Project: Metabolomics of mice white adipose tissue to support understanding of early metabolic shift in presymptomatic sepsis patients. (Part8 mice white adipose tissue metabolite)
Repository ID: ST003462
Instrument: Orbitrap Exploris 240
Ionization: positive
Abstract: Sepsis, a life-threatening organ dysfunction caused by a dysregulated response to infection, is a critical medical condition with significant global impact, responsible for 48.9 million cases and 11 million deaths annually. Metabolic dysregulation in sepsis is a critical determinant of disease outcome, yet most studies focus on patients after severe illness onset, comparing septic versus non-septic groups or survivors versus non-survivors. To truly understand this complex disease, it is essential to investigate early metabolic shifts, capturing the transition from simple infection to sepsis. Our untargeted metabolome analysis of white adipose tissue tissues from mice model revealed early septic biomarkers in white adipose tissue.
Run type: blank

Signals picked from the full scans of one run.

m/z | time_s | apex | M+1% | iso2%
481.891 | 851 | 6.4e4 | - | -
67.054 | 851 | 5.6e4 | - | -
528.768 | 852 | 9.2e4 | - | -
551.346 | 852 | 8.3e4 | - | -
119.086 | 852 | 6.9e4 | - | -
129.048 | 852 | 5.8e4 | - | -
384.838 | 852 | 5.6e4 | - | -
350.326 | 852 | 8.8e4 | - | -
318.264 | 852 | 6.0e4 | - | -
281.211 | 852 | 5.6e4 | - | -
477.301 | 853 | 9.2e4 | - | -
631.393 | 853 | 7.5e4 | - | -
337.932 | 853 | 7.1e4 | - | -
573.358 | 853 | 6.9e4 | - | -
760.463 | 853 | 6.8e4 | - | -
319.284 | 853 | 6.5e4 | - | -
565.855 | 854 | 8.1e4 | - | -
103.050 | 854 | 8.0e4 | - | -
181.987 | 854 | 6.9e4 | - | -
225.185 | 854 | 6.9e4 | - | -
671.236 | 854 | 6.9e4 | - | -
701.410 | 854 | 6.7e4 | - | -
172.170 | 854 | 6.4e4 | - | -
135.969 | 854 | 5.9e4 | - | -
601.374 | 854 | 9.2e4 | - | -
700.261 | 854 | 6.2e4 | - | -
219.138 | 854 | 6.0e4 | - | -
287.269 | 854 | 5.5e4 | - | -
225.111 | 854 | 4.9e4 | - | -
639.398 | 855 | 7.3e4 | - | -
380.337 | 855 | 6.2e4 | - | -
184.144 | 855 | 5.8e4 | - | -
142.123 | 855 | 5.2e4 | - | -
369.384 | 856 | 8.7e4 | - | -
571.430 | 856 | 7.8e4 | - | -
380.301 | 856 | 6.6e4 | - | -
422.311 | 856 | 5.9e4 | - | -
285.206 | 856 | 5.7e4 | - | -
257.248 | 856 | 5.6e4 | - | -
269.174 | 856 | 4.8e4 | - | -
347.125 | 856 | 6.6e4 | - | -
202.144 | 856 | 5.8e4 | - | -
160.982 | 856 | 5.7e4 | - | -
469.798 | 856 | 5.2e4 | - | -
215.070 | 856 | 5.1e4 | - | -
489.314 | 857 | 8.2e4 | - | -
331.889 | 857 | 6.1e4 | - | -
230.183 | 857 | 5.3e4 | - | -
163.112 | 857 | 5.1e4 | - | -
554.410 | 858 | 9.5e4 | - | -
121.954 | 858 | 7.4e4 | - | -
84.044 | 858 | 7.2e4 | - | -
106.086 | 858 | 6.9e4 | - | -
184.133 | 858 | 6.7e4 | - | -
297.242 | 858 | 6.1e4 | - | -
434.852 | 858 | 6.1e4 | - | -
328.011 | 859 | 5.6e4 | - | -
313.310 | 859 | 5.6e4 | - | -
133.960 | 859 | 5.5e4 | - | -
446.801 | 860 | 8.7e4 | - | -
143.107 | 860 | 7.6e4 | - | -
281.247 | 860 | 7.4e4 | - | -
348.311 | 860 | 6.5e4 | - | -
218.211 | 860 | 6.5e4 | - | -
237.221 | 860 | 6.2e4 | - | -
691.350 | 860 | 9.0e4 | - | -
631.392 | 860 | 7.9e4 | - | -
361.222 | 860 | 7.9e4 | - | -
700.260 | 860 | 5.6e4 | - | -
394.352 | 861 | 7.7e4 | - | -
319.284 | 861 | 6.8e4 | - | -
200.165 | 861 | 6.4e4 | - | -
447.283 | 861 | 6.3e4 | - | -
593.442 | 861 | 6.2e4 | - | -
397.271 | 861 | 5.7e4 | - | -
203.107 | 861 | 5.6e4 | - | -
196.126 | 861 | 5.2e4 | - | -
355.287 | 861 | 5.0e4 | - | -
144.102 | 861 | 5.0e4 | - | -
522.753 | 861 | 5.0e4 | - | -
125.107 | 861 | 4.9e4 | - | -
587.868 | 862 | 8.3e4 | - | -
647.559 | 862 | 7.9e4 | - | -
158.962 | 862 | 7.7e4 | - | -
285.206 | 862 | 7.6e4 | - | -
207.159 | 862 | 7.5e4 | - | -
210.110 | 862 | 6.6e4 | - | -
158.118 | 862 | 6.5e4 | - | -
513.416 | 862 | 6.4e4 | - | -
103.075 | 862 | 6.3e4 | - | -
511.327 | 862 | 5.8e4 | - | -
335.279 | 862 | 5.5e4 | - | -
518.813 | 862 | 6.5e4 | - | -
337.932 | 862 | 5.2e4 | - | -
684.203 | 863 | 7.1e4 | - | -
193.159 | 863 | 6.6e4 | - | -
181.987 | 863 | 6.3e4 | - | -
365.303 | 863 | 6.3e4 | - | -
439.379 | 863 | 6.0e4 | - | -
549.455 | 863 | 5.8e4 | - | -
521.829 | 864 | 8.7e4 | - | -
506.191 | 864 | 7.7e4 | - | -
609.881 | 864 | 7.4e4 | - | -
129.048 | 864 | 6.7e4 | - | -
444.254 | 864 | 6.3e4 | - | -
154.123 | 864 | 6.2e4 | - | -
341.269 | 864 | 9.1e4 | - | -
313.177 | 864 | 7.6e4 | - | -
417.336 | 864 | 7.3e4 | - | -
67.054 | 864 | 6.3e4 | - | -
287.269 | 864 | 6.3e4 | - | -
340.348 | 864 | 5.7e4 | - | -
579.361 | 865 | 7.3e4 | - | -
150.112 | 865 | 6.9e4 | - | -
691.351 | 865 | 6.0e4 | - | -
553.116 | 865 | 8.7e4 | - | -
213.160 | 865 | 7.2e4 | - | -
282.204 | 865 | 7.1e4 | - | -
633.281 | 865 | 5.6e4 | - | -
744.454 | 865 | 5.3e4 | - | -
229.143 | 866 | 1.0e5 | - | -
371.226 | 866 | 9.1e4 | - | -
475.173 | 866 | 8.1e4 | - | -
88.022 | 866 | 7.1e4 | - | -
207.138 | 866 | 5.9e4 | - | -
672.411 | 866 | 5.2e4 | - | -
143.070 | 867 | 8.5e4 | - | -
117.018 | 867 | 7.3e4 | - | -
760.463 | 867 | 6.9e4 | - | -
184.144 | 867 | 6.3e4 | - | -
402.358 | 867 | 7.4e4 | - | -
73.969 | 867 | 6.6e4 | - | -
608.386 | 867 | 6.4e4 | - | -
265.180 | 868 | 6.9e4 | - | -
156.102 | 868 | 4.9e4 | - | -
407.186 | 869 | 7.5e4 | - | -
784.585 | 869 | 6.8e4 | - | -
129.091 | 869 | 5.3e4 | - | -
197.117 | 869 | 7.9e4 | - | -
281.247 | 869 | 7.3e4 | - | -
250.188 | 869 | 6.9e4 | - | -
513.416 | 869 | 6.5e4 | - | -
297.242 | 869 | 6.3e4 | - | -
221.154 | 869 | 5.2e4 | - | -
356.279 | 870 | 1.5e5 | - | -
446.801 | 870 | 8.1e4 | - | -
529.332 | 870 | 7.9e4 | - | -
326.147 | 870 | 6.9e4 | - | -
309.241 | 870 | 6.0e4 | - | -
477.803 | 870 | 5.6e4 | - | -
810.600 | 870 | 5.4e4 | - | -
163.112 | 870 | 5.1e4 | - | -
380.337 | 871 | 8.2e4 | - | -
551.345 | 871 | 6.7e4 | - | -
84.044 | 871 | 5.7e4 | - | -
141.001 | 871 | 5.7e4 | - | -
300.290 | 871 | 5.5e4 | - | -
383.352 | 871 | 5.5e4 | - | -
631.392 | 871 | 9.4e4 | - | -
111.044 | 871 | 5.5e4 | - | -
549.507 | 872 | 7.8e4 | - | -
700.427 | 872 | 5.5e4 | - | -
148.097 | 872 | 5.2e4 | - | -
246.178 | 873 | 7.8e4 | - | -
276.225 | 873 | 6.3e4 | - | -
591.496 | 873 | 6.0e4 | - | -
615.456 | 873 | 5.5e4 | - | -
220.935 | 873 | 4.5e4 | - | -
207.159 | 873 | 7.1e4 | - | -
153.127 | 873 | 7.0e4 | - | -
608.385 | 873 | 5.2e4 | - | -
135.969 | 873 | 4.8e4 | - | -
579.362 | 874 | 8.6e4 | - | -
787.604 | 874 | 8.3e4 | - | -
233.175 | 874 | 7.8e4 | - | -
511.327 | 874 | 7.4e4 | - | -
130.123 | 874 | 6.3e4 | - | -
125.107 | 875 | 6.9e4 | - | -
195.101 | 875 | 5.9e4 | - | -
469.295 | 875 | 7.0e4 | - | -
215.126 | 875 | 7.0e4 | - | -
394.352 | 875 | 6.8e4 | - | -
397.271 | 875 | 6.7e4 | - | -
691.350 | 875 | 6.7e4 | - | -
601.374 | 876 | 9.0e4 | - | -
285.206 | 876 | 6.2e4 | - | -
144.102 | 876 | 5.6e4 | - | -
181.987 | 876 | 5.4e4 | - | -
376.820 | 876 | 5.1e4 | - | -
334.308 | 877 | 1.1e5 | - | -
125.032 | 877 | 6.8e4 | - | -
215.164 | 877 | 6.1e4 | - | -
609.881 | 877 | 7.3e4 | - | -
245.051 | 877 | 6.3e4 | - | -
337.272 | 878 | 6.7e4 | - | -
187.096 | 878 | 6.0e4 | - | -
225.185 | 879 | 6.9e4 | - | -
196.126 | 879 | 6.7e4 | - | -
183.174 | 879 | 6.3e4 | - | -
454.767 | 879 | 6.0e4 | - | -
